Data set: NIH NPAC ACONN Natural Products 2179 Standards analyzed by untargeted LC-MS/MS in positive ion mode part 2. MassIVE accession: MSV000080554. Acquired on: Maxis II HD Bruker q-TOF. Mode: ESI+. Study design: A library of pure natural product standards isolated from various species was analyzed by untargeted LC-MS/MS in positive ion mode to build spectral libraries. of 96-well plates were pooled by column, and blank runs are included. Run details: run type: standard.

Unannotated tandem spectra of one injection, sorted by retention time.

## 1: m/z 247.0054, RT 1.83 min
{"mz": [90.905,97.010,108.916,125.001,126.924,127.988,140.995,143.013,143.984,153.896,159.008,160.006,166.997,168.917,168.993,171.906,171.984,173.902,185.008,186.930,187.001,189.918,204.941,206.927], "intensity": [13,5,12,9,14,14,14,31,35,33,100,6,9,36,28,76,6,5,5,80,40,18,13,5]}

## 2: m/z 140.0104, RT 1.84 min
{"mz": [76.966,78.966,78.997,80.993,86.992,88.995,90.988,96.008,97.010,99.001,102.948,104.959,109.001,110.987,111.996,113.023,115.016,116.993,122.953,124.961,124.999,125.972,127.952], "intensity": [6,9,14,6,10,11,13,7,100,60,7,9,8,14,7,5,10,7,5,10,7,13,5]}

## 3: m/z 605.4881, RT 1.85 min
{"mz": [137.925,150.951,152.949,153.943,155.934,170.958,172.955,173.957,188.967,247.935,321.928,489.483,536.490,544.989,545.488,546.006,546.493,565.973,566.491,575.490,575.992], "intensity": [7,9,44,5,21,100,6,5,12,6,10,5,5,4,50,10,5,6,10,9,6]}

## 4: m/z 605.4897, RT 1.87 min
{"mz": [137.926,150.953,152.949,154.943,155.933,168.966,170.958,171.961,172.956,173.947,188.969,321.931,359.946,433.953,453.966,489.487,536.488,545.489,545.989,546.485,565.969,566.494,566.965,575.493,575.988], "intensity": [10,7,52,4,21,6,100,6,11,15,22,8,5,6,5,7,12,81,26,8,8,11,4,27,4]}

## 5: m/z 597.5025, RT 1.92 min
{"mz": [136.974,152.951,154.985,173.001,247.937,321.936,451.498,507.509,519.493,528.498,529.002,529.497,537.502,545.955], "intensity": [5,5,12,5,8,6,5,4,31,100,17,10,7,6]}

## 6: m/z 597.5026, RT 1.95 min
{"mz": [136.976,152.952,154.986,170.960,172.996,247.936,250.917,321.936,395.488,433.946,442.488,451.495,498.494,507.511,516.508,519.496,519.993,528.498,528.996,529.490,537.505,538.001,545.956,563.977,565.960], "intensity": [13,6,13,6,6,9,7,7,10,6,6,7,8,7,5,16,9,100,27,10,12,6,10,6,15]}

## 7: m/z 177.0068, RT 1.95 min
{"mz": [76.998,77.986,86.003,87.000,87.994,91.053,95.010,96.007,97.002,104.014,105.014,108.995,116.007,117.004,118.001,125.014,126.009,146.007], "intensity": [6,8,28,14,6,5,100,21,8,75,12,10,15,12,8,10,10,5]}

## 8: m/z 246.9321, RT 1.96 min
{"mz": [90.904,108.914,125.001,125.973,141.001,143.012,143.982,153.895,159.007,168.919,168.992,171.905,171.982,186.929,187.002,189.917,204.941], "intensity": [20,12,11,6,17,33,24,36,100,28,30,43,6,74,43,16,11]}

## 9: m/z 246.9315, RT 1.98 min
{"mz": [90.904,99.003,108.912,125.002,126.926,140.998,143.012,143.982,153.894,157.017,159.008,168.917,168.992,171.905,171.977,186.928,187.003,189.917], "intensity": [19,5,14,32,9,11,46,33,29,5,100,25,17,48,10,61,38,21]}

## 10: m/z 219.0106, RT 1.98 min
{"mz": [125.973,128.996,134.956,140.999,143.929,143.982,152.971,158.955,159.009,174.950,219.012], "intensity": [6,10,6,13,6,48,5,7,100,7,10]}

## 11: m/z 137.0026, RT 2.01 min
{"mz": [77.985,82.977,86.003,86.994,95.010,95.980,96.000,97.003,99.007,100.991,104.014,116.005,125.014], "intensity": [14,4,7,57,100,9,74,4,4,7,37,24,8]}

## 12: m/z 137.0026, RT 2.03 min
{"mz": [76.998,77.987,86.004,86.978,86.993,87.929,87.998,90.022,95.009,95.999,97.007,100.983,104.014,107.994,116.006,118.947,119.922,125.012], "intensity": [7,22,41,8,44,5,8,4,100,70,12,5,36,6,8,5,4,7]}

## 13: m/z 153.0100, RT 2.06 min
{"mz": [78.997,79.023,90.980,97.008,101.014,104.995,105.957,106.990,109.011,110.019,115.018,118.016,118.983,120.990,122.970,123.008,124.969,125.957,131.013,136.935,140.980,141.017,141.985,143.970,150.966], "intensity": [37,8,17,100,13,28,5,9,10,17,9,14,7,8,8,15,5,12,6,12,61,34,8,7,5]}

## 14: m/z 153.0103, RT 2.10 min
{"mz": [78.996,88.995,90.950,90.982,97.008,100.006,101.013,102.014,104.993,106.971,109.016,110.020,115.018,118.018,123.010,139.002,140.980,141.015,141.989], "intensity": [31,9,11,5,100,6,21,6,16,6,5,28,4,19,24,6,20,24,14]}

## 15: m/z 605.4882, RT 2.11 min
{"mz": [92.033,137.928,147.044,152.948,155.935,168.961,170.957,171.957,173.946,177.060,188.971,246.922,247.938,383.116,453.944,536.480,544.487,545.027,545.488,545.993,546.494,565.972,566.483,566.951,575.494,575.994], "intensity": [4,9,4,52,27,7,100,5,9,5,21,4,10,5,5,5,6,4,85,17,9,5,7,4,9,5]}

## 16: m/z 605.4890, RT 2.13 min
{"mz": [81.017,99.046,129.988,139.993,145.032,152.947,155.936,169.972,170.958,171.106,172.957,173.953,175.993,177.053,179.103,181.003,189.113,201.106,229.125,234.989,246.136,247.936,255.047,265.021,265.936,381.117,415.036,432.777,536.503,543.978,545.493,545.987,546.144,565.962,566.497,575.986], "intensity": [9,16,12,9,10,45,25,9,100,10,9,9,12,9,9,14,9,11,10,13,10,13,9,10,10,16,11,9,10,20,37,33,10,31,9,18]}

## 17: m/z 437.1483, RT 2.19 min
{"mz": [79.020,109.058,137.060,161.061,172.993,179.071,180.072,197.083,245.081,263.095,299.058], "intensity": [100,5,80,6,4,42,6,58,7,4,6]}

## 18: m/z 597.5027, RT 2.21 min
{"mz": [95.008,137.063,147.045,152.949,154.989,170.958,172.997,174.994,243.100,254.140,256.965,321.928,333.129,395.054,395.486,415.041,433.945,451.493,451.933,453.962,498.500,507.507,519.489,519.710,519.989,520.499,528.498,529.003,529.498,537.499,537.978,543.967,545.495,545.934,565.968,576.011], "intensity": [5,8,5,5,13,6,9,5,5,5,13,9,7,5,12,4,15,13,4,9,6,6,33,9,5,4,100,28,12,11,4,5,18,7,12,6]}

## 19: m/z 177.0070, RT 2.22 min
{"mz": [76.999,77.991,86.003,86.994,87.002,87.994,95.009,96.004,97.004,104.015,105.014,106.999,108.994,116.006,117.004,118.000,125.011,126.009,146.009,147.009], "intensity": [4,6,24,10,10,5,100,36,7,35,11,4,5,21,10,6,6,9,6,10]}

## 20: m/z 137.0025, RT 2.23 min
{"mz": [77.986,86.005,86.993,87.925,87.996,95.010,95.998,97.002,99.006,102.954,104.014,108.011,116.007,125.012], "intensity": [15,39,53,5,10,100,82,6,6,5,41,11,13,7]}

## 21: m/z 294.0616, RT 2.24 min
{"mz": [151.041,167.035,174.983,179.036,206.045,211.026,219.018,235.024,247.013,253.034,262.036,263.036], "intensity": [24,10,4,7,9,6,7,31,5,5,100,5]}

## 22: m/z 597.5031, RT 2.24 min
{"mz": [136.976,154.987,170.959,172.996,175.990,247.928,395.488,451.991,459.156,472.480,507.507,519.495,528.498,528.995,537.505,545.496,565.970,566.953], "intensity": [5,9,5,7,5,7,5,4,6,7,9,29,100,22,8,7,7,6]}

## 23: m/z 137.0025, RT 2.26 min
{"mz": [76.998,77.987,79.024,86.003,86.973,86.993,87.929,87.997,95.010,95.094,95.998,97.004,97.995,99.009,104.014,105.006,107.008,108.013,109.988,113.022,116.006,118.947,125.011], "intensity": [4,37,7,20,5,92,6,13,100,4,98,12,5,6,63,5,6,6,11,4,28,5,9]}

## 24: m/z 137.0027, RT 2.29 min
{"mz": [77.003,77.987,79.020,86.004,86.993,87.927,87.999,95.010,95.999,104.015,108.006,116.008,118.987,125.011], "intensity": [6,25,5,17,89,4,10,100,75,49,8,6,8,10]}

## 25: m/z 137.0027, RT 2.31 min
{"mz": [77.988,86.004,86.993,87.930,87.998,95.009,95.999,97.006,102.950,104.015,109.987,116.005,118.947,125.013], "intensity": [24,26,74,6,6,100,82,7,5,43,4,7,5,13]}

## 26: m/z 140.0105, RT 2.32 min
{"mz": [76.962,78.997,79.022,80.993,88.987,90.988,96.991,97.010,99.003,101.997,106.955,107.964,109.960,110.009,117.017,119.012,122.973,124.966,125.004,125.960,126.981], "intensity": [8,19,7,6,6,6,11,47,100,7,4,4,7,8,23,6,13,16,6,6,4]}

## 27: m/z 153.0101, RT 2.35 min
{"mz": [74.931,78.978,78.997,79.018,90.949,90.978,97.007,101.015,104.993,109.013,110.019,114.007,114.992,118.014,122.972,123.010,123.982,132.015,138.973,139.002,140.980,141.017,141.989], "intensity": [13,5,34,5,9,6,100,20,5,9,28,8,4,22,14,10,7,12,8,19,40,29,12]}

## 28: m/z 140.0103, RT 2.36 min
{"mz": [76.998,78.957,78.997,80.991,87.905,88.989,90.988,96.006,97.008,97.056,99.002,109.010,110.988,115.019,117.015,122.949,123.974,124.966,125.001,132.994,137.951], "intensity": [11,8,27,19,5,11,9,12,100,4,81,15,11,10,40,8,7,51,6,11,5]}

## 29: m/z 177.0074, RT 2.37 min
{"mz": [77.989,86.004,86.995,87.996,95.009,96.007,97.004,104.015,105.013,108.993,116.007,117.005,118.000,125.011,126.012,146.010,147.007], "intensity": [6,28,22,7,100,36,14,44,21,5,26,20,10,18,11,4,8]}

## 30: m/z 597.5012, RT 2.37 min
{"mz": [95.016,154.987,163.042,165.055,166.042,167.075,170.963,172.998,175.985,186.986,187.043,271.934,273.089,317.108,321.935,339.941,424.093,441.504,451.400,451.496,453.947,479.181,507.506,519.491,519.997,520.512,528.500,528.994,529.488,530.508,537.510,540.002,545.956,565.966,566.951,591.983], "intensity": [7,13,12,14,5,5,7,10,5,7,5,5,5,5,7,9,5,5,6,11,7,6,11,34,20,7,100,24,8,9,11,7,10,22,7,5]}
